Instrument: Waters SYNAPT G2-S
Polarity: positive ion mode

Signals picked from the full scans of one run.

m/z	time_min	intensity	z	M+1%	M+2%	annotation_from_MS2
177.055	4.99	3.2e3	-	-	-
203.107	4.99	3.0e3	-	-	-
153.018	4.99	2.8e3	-	-	-
532.030	4.99	2.7e3	-	-	-
517.069	4.99	2.7e3	-	-	-
298.050	4.99	1.9e3	-	-	-
191.107	4.99	1.9e3	-	-	-
286.201	5.20	1.4e6	1	14	-
227.128	5.20	4.4e4	-	-	-
249.110	5.20	5.9e3	-	-	-
125.096	5.20	2.0e3	-	-	-
233.079	5.20	1.9e3	-	-	-
149.023	5.26	2.2e3	-	-	-
195.912	5.32	3.4e3	-	-	-
190.934	5.32	1.8e3	-	-	-
330.228	5.40	2.6e4	-	-	-
463.157	5.45	6.4e4	-	-	-
151.076	5.45	2.4e4	-	-	-
247.133	5.45	9.2e3	-	-	-
115.055	5.45	2.9e3	-	-	-
229.122	5.45	2.4e3	-	-	-
267.121	5.53	3.5e3	-	-	-
328.212	5.59	7.5e3	-	-	-
374.253	5.59	5.6e3	-	-	-
409.146	5.59	3.4e3	-	-	-
286.201	5.73	1.0e5	-	-	-
130.050	5.73	7.1e3	-	-	-
125.096	5.73	2.6e3	-	-	-
247.095	5.73	2.3e3	-	-	-
267.122	5.79	2.2e4	-	-	-
207.101	5.79	7.2e3	-	-	-
249.111	5.79	4.3e3	-	-	-
425.141	5.79	3.0e3	-	-	-
486.232	5.79	3.0e3	-	-	-
203.107	5.79	1.9e3	-	-	-
341.120	5.92	1.0e4	-	-	-
450.175	5.92	8.3e3	-	-	-
469.203	5.92	7.4e3	-	-	-
306.098	5.92	5.0e3	-	-	-
423.164	5.92	4.8e3	-	-	-
298.201	5.92	4.3e3	-	-	-
223.096	5.92	4.0e3	-	-	-
385.146	5.92	3.7e3	-	-	-
330.227	6.00	8.6e4	-	-	-
463.156	6.00	2.4e4	-	-	-
151.075	6.00	1.3e4	-	-	-
455.222	6.00	1.0e4	-	-	-
369.152	6.00	8.1e3	-	-	-
247.133	6.00	6.8e3	-	-	-
165.091	6.00	5.5e3	-	-	-
293.136	6.00	4.0e3	-	-	-
287.126	6.00	3.7e3	-	-	-
372.237	6.00	3.7e3	-	-	-
245.117	6.00	2.5e3	-	-	-
435.161	6.00	2.3e3	-	-	-
229.123	6.00	2.0e3	-	-	-
201.128	6.00	1.9e3	-	-	-
412.284	6.06	1.9e4	1	26	-
455.187	6.06	8.2e3	1	25	-
488.296	6.06	7.7e3	-	-	-
314.221	6.06	7.0e3	-	-	-
431.298	6.06	4.2e3	-	-	-
221.153	6.06	2.6e3	-	-	-
464.191	6.14	6.4e4	1	26	-	C23H30NO9+
565.261	6.14	5.0e4	-	-	-
331.228	6.14	4.6e4	1	21	-
347.221	6.14	3.5e4	-	-	-
145.065	6.14	2.1e4	-	-	-
563.245	6.14	1.9e4	-	-	-
329.211	6.14	1.7e4	-	-	-
271.205	6.14	1.3e4	1	23	-
273.110	6.14	1.0e4	1	18	-
349.237	6.14	1.0e4	1	21	-
507.257	6.14	9.6e3	-	-	-
332.183	6.14	8.6e3	-	-	-
489.248	6.14	7.5e3	-	-	-
131.086	6.14	6.5e3	-	-	-
115.055	6.14	5.2e3	-	-	-
105.070	6.14	3.0e3	-	-	-
308.185	6.14	2.8e3	1	22	-
163.075	6.14	2.7e3	-	-	-
117.070	6.14	2.5e3	-	-	-
217.159	6.14	2.4e3	-	-	-
119.086	6.14	2.3e3	-	-	-
471.219	6.14	2.2e3	-	-	-
299.201	6.14	2.2e3	-	-	-
300.217	6.20	2.4e5	-	-	-
457.203	6.20	3.6e4	-	-	-
237.148	6.20	6.3e3	-	-	-
133.101	6.20	5.9e3	-	-	-
151.112	6.20	5.8e3	-	-	-
161.096	6.20	4.4e3	-	-	-
527.244	6.20	3.2e3	-	-	-
219.138	6.20	3.1e3	-	-	-
449.177	6.20	2.9e3	-	-	-
453.209	6.20	2.9e3	-	-	-
139.112	6.20	2.7e3	-	-	-
181.086	6.20	2.2e3	-	-	-
109.101	6.20	2.1e3	-	-	-
479.185	6.20	2.0e3	-	-	-
411.162	6.26	8.4e3	1	19	-
223.169	6.26	7.3e3	-	-	-
253.195	6.26	5.6e3	1	23	-
297.167	6.26	3.5e3	-	-	-
409.146	6.26	3.5e3	-	-	-
205.159	6.26	3.2e3	-	-	-
187.148	6.26	2.8e3	-	-	-
159.117	6.26	2.4e3	-	-	-
281.136	6.26	2.4e3	-	-	-
281.173	6.26	2.2e3	-	-	-
315.178	6.26	2.1e3	-	-	-
310.202	6.34	3.1e6	1	17	-
251.128	6.34	6.4e4	1	14	-
365.120	6.34	5.8e4	1	15	-
121.101	6.34	1.6e4	-	-	-
149.096	6.34	1.4e4	-	-	-
358.259	6.34	1.3e4	1	26	-
288.159	6.34	1.1e4	-	-	-
505.240	6.34	8.2e3	-	-	-
490.264	6.34	6.6e3	-	-	-
189.090	6.34	6.0e3	-	-	-
167.107	6.34	5.1e3	-	-	-
233.117	6.34	3.7e3	-	-	-
235.132	6.34	2.5e3	-	-	-
118.065	6.34	2.3e3	-	-	-
289.217	6.40	7.8e3	-	-	-
201.055	6.40	7.3e3	-	-	-
275.127	6.40	6.6e3	-	-	-
333.245	6.40	5.8e3	-	-	-
123.117	6.40	5.2e3	-	-	-
354.228	6.40	3.6e3	-	-	-
349.199	6.40	2.5e3	-	-	-
232.997	6.40	2.1e3	-	-	-
367.136	6.48	7.8e4	-	-	-
287.200	6.48	3.3e4	-	-	-
199.021	6.48	1.6e4	-	-	-
413.177	6.48	1.5e4	-	-	-
503.224	6.48	1.1e4	-	-	-
351.141	6.48	1.1e4	-	-	-
267.122	6.48	9.8e3	-	-	-
293.136	6.48	5.5e3	-	-	-
549.266	6.48	4.8e3	1	31	-
172.976	6.48	4.3e3	-	-	-
191.106	6.48	4.1e3	-	-	-
389.119	6.48	3.8e3	-	-	-
319.162	6.48	3.4e3	-	-	-
481.205	6.48	2.7e3	-	-	-
135.117	6.48	2.5e3	-	-	-
297.182	6.48	2.4e3	-	-	-
247.169	6.48	2.2e3	-	-	-
381.190	6.48	2.1e3	-	-	-
397.182	6.48	2.1e3	-	-	-
249.111	6.48	2.0e3	-	-	-
356.243	6.54	6.1e4	1	19	-
330.227	6.54	3.8e4	-	-	-
529.260	6.54	1.5e4	1	27	-
412.284	6.54	1.4e4	1	28	-
274.144	6.54	8.8e3	-	-	-
430.295	6.54	8.0e3	-	-	-
317.211	6.54	6.6e3	-	-	-
265.142	6.54	5.2e3	-	-	-
488.297	6.54	5.1e3	-	-	-
337.252	6.54	4.7e3	-	-	-
277.216	6.54	3.7e3	-	-	-
415.191	6.54	2.4e3	-	-	-
448.305	6.62	7.2e3	-	-	-
465.171	6.62	6.3e3	-	-	-
439.193	6.62	5.4e3	1	18	-
483.219	6.62	2.9e3	-	-	-
511.250	6.62	2.0e3	-	-	-
231.138	6.62	1.9e3	-	-	-
355.262	6.68	1.6e4	1	22	-
607.307	6.68	1.2e4	-	-	-
437.213	6.68	1.2e4	-	-	-
373.273	6.68	9.2e3	1	29	-
344.243	6.68	7.8e3	-	-	-
459.219	6.68	7.7e3	1	24	-
295.151	6.68	5.6e3	-	-	-
411.162	6.68	5.2e3	-	-	-
451.192	6.68	4.7e3	-	-	-
204.087	6.68	3.7e3	-	-	-
279.158	6.68	3.1e3	-	-	-
437.178	6.68	2.0e3	-	-	-
314.232	6.74	6.0e5	1	16	-
213.146	6.74	1.9e4	-	-	-
277.141	6.74	5.1e3	-	-	-
326.232	6.74	4.2e3	-	-	-
153.128	6.74	3.4e3	-	-	-
151.076	6.74	2.1e3	-	-	-
219.174	6.82	2.4e4	-	-	-
466.195	6.82	2.2e4	-	-	-
412.283	6.82	1.4e4	-	-	-
391.135	6.82	1.1e4	-	-	-
465.188	6.82	7.3e3	-	-	-
165.091	6.82	5.7e3	-	-	-
319.189	6.82	4.4e3	-	-	-
465.209	6.82	3.0e3	-	-	-
257.156	6.82	2.9e3	-	-	-
215.104	6.82	2.6e3	-	-	-
147.116	6.82	2.6e3	-	-	-
